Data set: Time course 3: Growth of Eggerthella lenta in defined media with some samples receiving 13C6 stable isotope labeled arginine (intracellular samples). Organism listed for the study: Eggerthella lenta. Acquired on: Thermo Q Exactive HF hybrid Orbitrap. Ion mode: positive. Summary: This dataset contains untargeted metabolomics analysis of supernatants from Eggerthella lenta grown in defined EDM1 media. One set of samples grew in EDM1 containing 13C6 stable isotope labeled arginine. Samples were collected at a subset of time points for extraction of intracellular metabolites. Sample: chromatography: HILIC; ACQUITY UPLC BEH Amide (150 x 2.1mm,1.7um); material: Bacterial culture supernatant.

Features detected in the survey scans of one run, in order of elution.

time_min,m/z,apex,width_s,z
1.46,194.1594,4.3e4,4,-
1.47,214.0295,2.6e5,3,-
1.47,196.1615,2.2e5,4,-
1.47,116.0820,1.5e5,4,-
1.47,206.0667,1.5e5,5,-
1.47,113.0711,1.1e5,11,-
1.47,159.0268,5.9e4,10,-
1.47,214.2056,5.6e4,7,-
1.47,127.0868,4.7e4,5,-
1.47,146.9549,4.3e4,6,-
1.47,214.2120,5.1e4,5,-
1.47,232.1131,5.1e4,8,-
1.48,96.0445,4.1e5,9,-
1.48,146.9887,8.0e4,3,-
1.48,153.1389,7.2e4,16,-
1.48,214.1263,7.0e4,7,-
1.48,90.5071,6.3e4,25,-
1.48,111.0555,5.9e4,27,-
1.48,114.1108,5.4e4,4,-
1.48,161.9736,5.3e4,17,-
1.49,304.8921,1.3e5,33,-
1.49,400.8223,8.6e4,29,-
1.49,181.0152,6.0e4,13,-
1.49,221.9934,4.8e4,5,-
1.50,184.1336,2.5e5,3,-
1.50,202.1435,1.5e5,2,-
1.50,109.0226,6.3e4,12,-
1.50,228.1052,5.9e4,4,-
1.50,537.7274,4.8e4,3,-
1.50,142.9865,4.5e4,7,-
1.50,139.9924,4.4e4,5,-
1.51,141.9528,3.5e5,10,-
1.51,96.9610,2.0e5,3,-
1.51,99.0139,1.1e5,3,-
1.51,262.8778,4.5e4,5,-
1.51,302.9164,4.5e4,6,-
1.52,174.0398,7.8e4,5,-
1.52,231.1301,7.2e4,7,-
1.52,426.7983,4.3e4,9,-
1.54,92.0370,5.7e5,23,-
1.54,87.0635,6.3e4,4,-
1.54,98.0138,5.2e4,30,-
1.55,84.0446,2.7e5,7,-
1.55,139.9989,1.8e5,18,-
1.55,214.0639,1.3e5,4,-
1.55,272.2951,1.3e5,21,-
1.55,328.8927,1.0e5,22,-
1.55,331.9165,7.4e4,36,-
1.55,136.0218,5.4e4,24,-
1.55,176.1439,4.4e4,12,-
1.56,198.1770,3.0e5,5,-
1.56,182.9777,2.9e5,13,-
1.56,196.1804,2.3e5,36,-
1.56,96.9610,2.0e5,10,-
1.56,97.0398,1.7e5,7,-
1.56,505.7500,5.7e4,5,-
1.56,97.9648,6.7e4,5,-
1.57,215.1053,1.1e5,7,-
1.57,140.9668,7.5e4,3,-
1.57,177.9802,5.0e4,6,-
1.58,87.0999,7.7e4,37,-
1.58,183.9623,6.9e4,11,-
1.58,106.0500,6.5e4,16,-
1.58,99.0555,4.8e4,8,-
1.58,194.1183,4.6e4,7,-
1.59,77.0390,7.4e5,80,-
1.59,302.2695,1.1e5,23,-
1.59,214.1227,8.5e4,9,-
1.59,136.1123,7.8e4,4,-
1.59,196.1894,6.9e4,4,-
1.59,196.1836,6.6e4,6,-
1.59,144.9505,5.7e4,17,-
1.59,105.0701,4.9e4,4,-
1.59,119.9753,4.4e4,11,-
1.59,114.1109,4.3e4,4,-
1.60,100.9321,4.0e5,52,-
1.60,144.9890,1.8e5,46,-
1.60,99.0138,1.1e5,4,-
1.60,158.1372,4.4e4,7,-
1.61,188.1286,6.3e5,3,-
1.61,196.1616,1.8e5,4,-
1.61,233.1866,1.8e5,3,-
1.62,404.8170,4.9e4,5,-
1.62,137.9986,4.6e4,16,-
1.63,141.9696,1.1e5,21,-
1.64,195.1232,7.0e5,5,1
1.64,214.0607,1.2e5,18,-
1.64,197.1676,9.4e4,22,-
1.64,183.0018,7.8e4,8,-
1.64,240.1812,7.7e4,5,-
1.64,144.9936,4.9e4,8,-
1.65,205.0003,1.2e5,5,-
1.65,140.9669,7.0e4,5,-
1.65,212.1495,6.7e4,3,-
1.65,89.0711,6.4e4,3,-
1.65,343.2123,4.5e4,9,-
1.66,210.9915,5.7e4,3,-
1.67,347.9469,2.9e5,5,-
1.67,306.9202,1.9e5,4,-
1.67,202.0166,1.6e5,5,-
1.67,208.9953,1.5e5,5,-
1.67,452.8510,1.3e5,5,-
1.67,160.9898,9.5e4,3,-
1.67,349.9476,6.4e4,5,-
1.67,552.7761,6.1e4,3,-
1.67,179.0004,5.9e4,5,-
1.67,221.9937,5.4e4,3,-
1.68,373.9625,2.4e5,10,-
1.68,89.0599,2.3e5,7,-
1.68,140.9668,8.4e4,6,-
1.68,218.0912,6.1e4,41,-
1.68,139.9928,4.6e4,5,-
1.69,214.0300,3.0e5,4,-
1.69,478.8664,7.9e4,7,-
1.69,124.0971,6.7e4,6,-
1.69,133.0862,6.4e4,4,-
1.69,214.2112,6.3e4,13,-
1.70,168.1234,4.6e5,6,-
1.70,196.1555,3.3e5,6,-
1.70,96.9610,2.0e5,16,-
1.70,228.0083,8.1e4,49,-
1.70,177.9801,6.1e4,24,-
1.71,110.0602,9.6e4,15,-
1.71,196.2193,7.2e4,20,-
1.71,131.0818,6.5e4,3,-
1.71,155.1181,5.3e4,41,-
1.72,239.1495,4.1e5,5,-
1.72,256.1761,2.2e5,4,-
1.72,354.9324,1.4e5,40,-
1.72,214.0571,1.3e5,4,-
1.72,214.1190,1.2e5,8,-
1.72,99.9694,1.1e5,2,-
1.72,197.1680,8.2e4,12,-
1.72,114.9353,4.7e4,39,-
1.72,145.0975,4.3e4,11,-
1.73,123.0555,7.6e5,4,1
1.73,182.9765,3.0e5,32,-
1.73,224.9886,1.2e5,40,-
1.73,99.0138,1.2e5,4,-
1.73,97.9651,7.4e4,11,-
1.73,159.0267,5.3e4,22,-
1.73,187.1520,4.6e4,6,-
1.73,196.2223,6.6e4,4,-
1.75,214.1499,2.5e5,9,-
1.75,214.0338,3.2e5,8,-
1.75,215.1048,1.1e5,8,-
1.75,182.9402,8.3e4,11,-
1.75,198.1958,8.0e4,6,-
1.75,91.0544,7.6e4,27,-
1.75,394.7931,5.4e4,6,-
1.77,156.1021,4.1e5,3,-
1.77,174.1128,2.5e5,3,-
1.77,332.3162,2.1e5,21,-
1.77,128.1072,1.6e5,5,-
1.77,139.0755,1.1e5,2,-
1.77,141.9276,1.1e5,13,-
1.77,300.2021,6.6e5,4,1
1.77,139.0504,4.3e5,4,-
1.77,121.0398,3.0e5,3,-
1.77,283.1755,1.5e5,4,-
1.77,99.9690,7.9e4,2,-
1.77,158.1655,7.8e4,36,-
1.77,201.1594,4.7e4,4,-
1.77,161.9735,4.3e4,24,-
1.78,198.1770,3.2e5,14,-
1.78,196.1804,2.0e5,14,-
1.78,137.9877,1.5e5,43,-
1.78,215.1052,1.1e5,8,-
1.78,141.9892,9.4e4,11,-
1.78,200.2371,4.4e4,14,-
1.79,208.1809,1.8e5,16,-
1.79,140.9668,7.8e4,6,-
1.79,109.0225,7.1e4,12,-
1.79,194.1181,6.0e4,3,-
1.79,201.9764,5.4e4,11,-
1.79,228.2321,5.1e4,15,-
1.79,181.1700,5.1e4,3,-
1.79,130.0501,4.8e4,15,-
1.79,258.8860,4.7e4,28,-
1.80,141.9527,2.9e5,11,-
1.80,214.0316,2.9e5,4,1
1.80,146.0602,7.6e4,7,-
1.80,221.9938,6.2e4,21,-
1.80,187.9814,5.7e4,14,-
1.80,142.4352,4.6e4,5,-
1.80,505.7501,4.5e4,6,-
1.80,184.5399,4.3e4,27,-
1.80,196.9435,4.3e4,5,-
1.81,139.9989,1.3e5,16,-
1.81,214.1252,1.2e5,8,-
1.81,214.0579,1.0e5,13,-
1.81,144.9911,6.0e4,6,-
1.81,182.0221,5.5e4,4,-
1.81,316.7975,4.5e4,7,-
1.82,344.2282,3.6e5,5,1
1.82,238.0895,2.6e5,9,1
1.82,220.1703,7.4e4,28,-
1.82,210.1848,5.3e4,4,-
1.83,141.9527,2.8e5,10,-
1.83,182.9761,2.4e5,36,-
